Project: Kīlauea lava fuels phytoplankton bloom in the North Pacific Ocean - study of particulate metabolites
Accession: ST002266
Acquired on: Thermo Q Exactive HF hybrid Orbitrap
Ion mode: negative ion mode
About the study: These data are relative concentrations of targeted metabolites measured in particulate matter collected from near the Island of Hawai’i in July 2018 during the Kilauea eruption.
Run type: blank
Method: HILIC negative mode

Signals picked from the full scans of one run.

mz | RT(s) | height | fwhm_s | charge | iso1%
92.049 | 997 | 1.3e5 | 14 | - | -
112.985 | 997 | 9.0e4 | 16 | - | -
103.039 | 997 | 7.9e4 | 9 | - | -
253.903 | 998 | 1.2e5 | 40 | - | -
233.155 | 998 | 9.8e4 | 18 | - | -
134.960 | 998 | 6.2e4 | 11 | - | -
192.934 | 998 | 5.8e4 | 9 | - | -
93.033 | 999 | 2.6e5 | 99 | - | -
60.974 | 999 | 1.2e5 | 11 | - | -
303.877 | 1000 | 1.0e5 | 14 | - | -
334.865 | 1000 | 6.1e4 | 9 | - | -
84.008 | 1001 | 8.7e4 | 25 | - | -
239.871 | 1001 | 8.1e4 | 15 | - | -
61.027 | 1002 | 2.4e5 | 37 | - | -
196.903 | 1002 | 6.7e4 | 22 | - | -
316.890 | 1003 | 1.1e5 | 9 | - | -
60.947 | 1004 | 2.2e5 | 111 | - | -
132.056 | 1004 | 2.0e5 | 10 | - | -
91.029 | 1004 | 1.6e5 | 4 | - | -
61.112 | 1004 | 1.0e5 | 18 | - | -
229.888 | 1004 | 9.0e4 | 14 | - | -
100.985 | 1004 | 4.9e4 | 8 | - | -
158.008 | 1005 | 1.9e5 | 40 | - | -
118.926 | 1005 | 1.9e5 | 28 | - | -
190.975 | 1005 | 1.0e5 | 26 | - | -
186.933 | 1005 | 8.9e4 | 9 | - | -
88.003 | 1005 | 7.9e4 | 14 | - | -
342.853 | 1005 | 7.2e4 | 12 | - | -
264.944 | 1005 | 5.8e4 | 7 | - | -
141.001 | 1006 | 1.6e5 | 30 | - | -
172.976 | 1006 | 8.0e4 | 13 | - | -
372.872 | 1006 | 7.4e4 | 15 | - | -
236.871 | 1006 | 6.2e4 | 11 | - | -
151.039 | 1007 | 7.0e4 | 14 | - | -
250.894 | 1008 | 1.0e5 | 23 | - | -
330.859 | 1008 | 7.0e4 | 8 | - | -
256.237 | 1009 | 1.1e5 | 84 | - | -
171.138 | 1009 | 1.0e5 | 27 | - | -
60.974 | 1009 | 9.5e4 | 10 | - | -
284.268 | 1009 | 6.7e4 | 19 | - | -
279.890 | 1010 | 8.9e4 | 16 | - | -
187.930 | 1010 | 7.1e4 | 13 | - | -
115.039 | 1011 | 9.6e4 | 47 | - | -
312.876 | 1012 | 9.9e4 | 46 | - | -
220.917 | 1012 | 8.2e4 | 11 | - | -
195.919 | 1013 | 5.8e4 | 5 | - | -
61.004 | 1014 | 1.6e5 | 10 | - | -
133.984 | 1014 | 9.8e4 | 17 | - | -
186.933 | 1014 | 7.9e4 | 8 | - | -
133.017 | 1014 | 6.6e4 | 14 | - | -
288.902 | 1015 | 8.0e4 | 17 | - | -
264.943 | 1015 | 8.0e4 | 17 | - | -
96.969 | 1015 | 5.6e4 | 8 | - | -
272.925 | 1016 | 1.9e5 | 42 | - | -
60.979 | 1017 | 1.2e5 | 15 | - | -
250.925 | 1017 | 9.1e4 | 13 | - | -
60.967 | 1018 | 2.9e5 | 18 | - | -
109.941 | 1019 | 1.4e5 | 18 | - | -
148.112 | 1019 | 6.8e4 | 8 | - | -
83.024 | 1020 | 3.2e5 | 9 | - | -
107.035 | 1020 | 3.0e5 | 9 | - | -
125.899 | 1020 | 1.6e5 | 21 | - | -
296.883 | 1020 | 6.9e4 | 11 | - | -
172.957 | 1021 | 1.1e5 | 28 | - | -
112.985 | 1021 | 8.9e4 | 42 | - | -
261.892 | 1022 | 9.8e4 | 22 | - | -
187.930 | 1022 | 8.6e4 | 20 | - | -
129.055 | 1022 | 6.6e4 | 6 | - | -
291.869 | 1023 | 2.3e5 | 9 | - | -
133.984 | 1023 | 1.1e5 | 94 | - | -
61.009 | 1023 | 9.7e4 | 16 | - | -
149.008 | 1023 | 7.1e4 | 18 | - | -
211.282 | 1023 | 6.6e4 | 13 | - | -
223.931 | 1025 | 9.3e4 | 17 | - | -
192.911 | 1026 | 8.4e4 | 11 | - | -
100.925 | 1026 | 5.9e4 | 8 | - | -
118.926 | 1027 | 1.6e5 | 25 | - | -
134.894 | 1027 | 1.3e5 | 17 | - | -
214.933 | 1027 | 1.3e5 | 45 | - | -
196.903 | 1027 | 6.6e4 | 4 | - | -
342.853 | 1027 | 6.2e4 | 7 | - | -
212.872 | 1027 | 5.4e4 | 9 | - | -
195.906 | 1028 | 2.4e5 | 17 | - | -
258.883 | 1028 | 1.4e5 | 77 | - | -
103.039 | 1028 | 7.4e4 | 9 | - | -
60.957 | 1029 | 2.2e5 | 82 | - | -
224.927 | 1029 | 7.3e4 | 12 | - | -
143.915 | 1030 | 2.8e5 | 16 | - | -
279.890 | 1030 | 1.0e5 | 15 | - | -
236.870 | 1030 | 6.1e4 | 9 | - | -
114.933 | 1031 | 2.8e5 | 16 | - | -
186.933 | 1031 | 7.8e4 | 9 | - | -
196.867 | 1031 | 5.7e4 | 7 | - | -
272.884 | 1032 | 1.0e5 | 22 | - | -
303.877 | 1034 | 1.2e5 | 25 | - | -
60.979 | 1034 | 1.1e5 | 11 | - | -
211.917 | 1034 | 7.6e4 | 9 | - | -
116.933 | 1036 | 2.1e5 | 310 | - | -
85.028 | 1036 | 8.5e4 | 8 | - | -
237.904 | 1036 | 8.4e4 | 8 | - | -
250.925 | 1036 | 7.6e4 | 7 | - | -
60.871 | 1037 | 2.2e5 | 10 | - | -
60.957 | 1037 | 1.7e5 | 7 | - | -
172.976 | 1038 | 1.0e5 | 27 | - | -
353.851 | 1038 | 6.7e4 | 9 | - | -
61.010 | 1039 | 1.2e5 | 10 | - | -
60.974 | 1039 | 1.0e5 | 10 | - | -
132.056 | 1040 | 1.6e5 | 9 | - | -
91.029 | 1040 | 1.5e5 | 13 | - | -
163.062 | 1040 | 1.1e5 | 10 | - | -
220.917 | 1040 | 9.3e4 | 20 | - | -
250.894 | 1041 | 1.3e5 | 19 | - | -
320.865 | 1041 | 8.6e4 | 9 | - | -
89.023 | 1041 | 8.3e4 | 22 | - | -
61.027 | 1042 | 2.2e5 | 27 | - | -
306.900 | 1042 | 1.1e5 | 8 | - | -
107.035 | 1043 | 2.7e5 | 7 | - | -
98.024 | 1043 | 9.1e4 | 6 | - | -
61.002 | 1044 | 2.9e5 | 9 | - | -
330.859 | 1044 | 7.9e4 | 19 | - | -
229.888 | 1044 | 7.8e4 | 14 | - | -
324.855 | 1046 | 9.3e4 | 15 | - | -
186.933 | 1046 | 8.7e4 | 15 | - | -
290.867 | 1049 | 1.1e5 | 99 | - | -
125.899 | 1050 | 1.6e5 | 14 | - | -
222.915 | 1052 | 1.1e5 | 144 | - | -
103.039 | 1052 | 6.5e4 | 8 | - | -
306.900 | 1053 | 8.9e4 | 13 | - | -
190.975 | 1053 | 1.2e5 | 43 | - | -
227.761 | 1053 | 1.2e5 | 7 | - | -
184.938 | 1054 | 2.0e5 | 24 | - | -
60.974 | 1054 | 9.4e4 | 10 | - | -
171.138 | 1054 | 9.0e4 | 59 | - | -
83.024 | 1055 | 3.2e5 | 6 | - | -
279.890 | 1055 | 1.3e5 | 9 | - | -
98.024 | 1055 | 8.7e4 | 24 | - | -
195.919 | 1056 | 1.2e5 | 47 | - | -
249.884 | 1056 | 8.8e4 | 9 | - | -
75.993 | 1057 | 2.1e5 | 257 | - | -
60.976 | 1057 | 8.9e4 | 7 | - | -
299.858 | 1057 | 8.4e4 | 18 | - | -
112.936 | 1058 | 8.9e4 | 10 | - | -
60.967 | 1059 | 2.6e5 | 15 | - | -
152.035 | 1059 | 1.3e5 | 19 | - | -
61.009 | 1059 | 1.2e5 | 10 | - | -
238.948 | 1059 | 7.5e4 | 8 | - | -
234.872 | 1062 | 1.0e5 | 26 | - | -
100.984 | 1063 | 8.6e4 | 10 | - | -
228.905 | 1063 | 7.5e4 | 15 | - | -
223.931 | 1063 | 7.0e4 | 10 | - | -
127.896 | 1065 | 8.4e4 | 29 | - | -
220.917 | 1066 | 9.6e4 | 14 | - | -
224.927 | 1066 | 9.3e4 | 56 | - | -
250.925 | 1067 | 9.3e4 | 10 | - | -
112.985 | 1067 | 9.0e4 | 29 | - | -
85.028 | 1067 | 8.3e4 | 6 | - | -
180.958 | 1067 | 6.1e4 | 10 | - | -
320.864 | 1068 | 1.2e5 | 12 | - | -
172.957 | 1068 | 8.3e4 | 28 | - | -
132.056 | 1069 | 2.0e5 | 9 | - | -
253.903 | 1069 | 1.4e5 | 34 | - | -
361.839 | 1069 | 8.8e4 | 12 | - | -
107.035 | 1070 | 2.4e5 | 8 | - | -
121.051 | 1070 | 1.1e5 | 16 | - | -
61.009 | 1071 | 1.5e5 | 36 | - | -
234.872 | 1071 | 1.0e5 | 4 | - | -
109.941 | 1071 | 9.9e4 | 14 | - | -
61.027 | 1072 | 2.2e5 | 22 | - | -
227.765 | 1072 | 1.6e5 | 68 | - | -
346.872 | 1072 | 9.8e4 | 22 | - | -
149.008 | 1072 | 9.7e4 | 22 | - | -
250.894 | 1072 | 9.1e4 | 8 | - | -
284.381 | 1072 | 9.0e4 | 8 | - | -
224.878 | 1072 | 6.2e4 | 5 | - | -
214.081 | 1073 | 2.5e5 | 35 | - | -
229.888 | 1073 | 7.9e4 | 22 | - | -
233.155 | 1073 | 7.3e4 | 11 | - | -
214.080 | 1074 | 2.8e5 | 22 | - | -
61.036 | 1074 | 2.1e5 | 22 | - | -
304.887 | 1074 | 7.6e4 | 8 | - | -
344.851 | 1074 | 7.0e4 | 9 | - | -
61.027 | 1075 | 2.0e5 | 9 | - | -
249.884 | 1075 | 1.2e5 | 23 | - | -
61.037 | 1075 | 8.7e4 | 7 | - | -
238.870 | 1075 | 8.6e4 | 26 | - | -
300.868 | 1076 | 8.7e4 | 18 | - | -
245.893 | 1077 | 1.1e5 | 50 | - | -
89.023 | 1077 | 7.9e4 | 13 | - | -
227.761 | 1078 | 9.6e4 | 13 | - | -
60.871 | 1079 | 2.9e5 | 7 | - | -
279.889 | 1079 | 1.1e5 | 15 | - | -
133.017 | 1079 | 7.3e4 | 8 | - | -
294.877 | 1079 | 6.8e4 | 8 | - | -
334.864 | 1080 | 7.1e4 | 7 | - | -
194.868 | 1080 | 6.8e4 | 16 | - | -
85.028 | 1081 | 8.8e4 | 17 | - | -
61.221 | 1081 | 8.2e4 | 8 | - | -
315.883 | 1081 | 8.2e4 | 10 | - | -
211.282 | 1081 | 6.9e4 | 7 | - | -
237.904 | 1082 | 1.2e5 | 25 | - | -
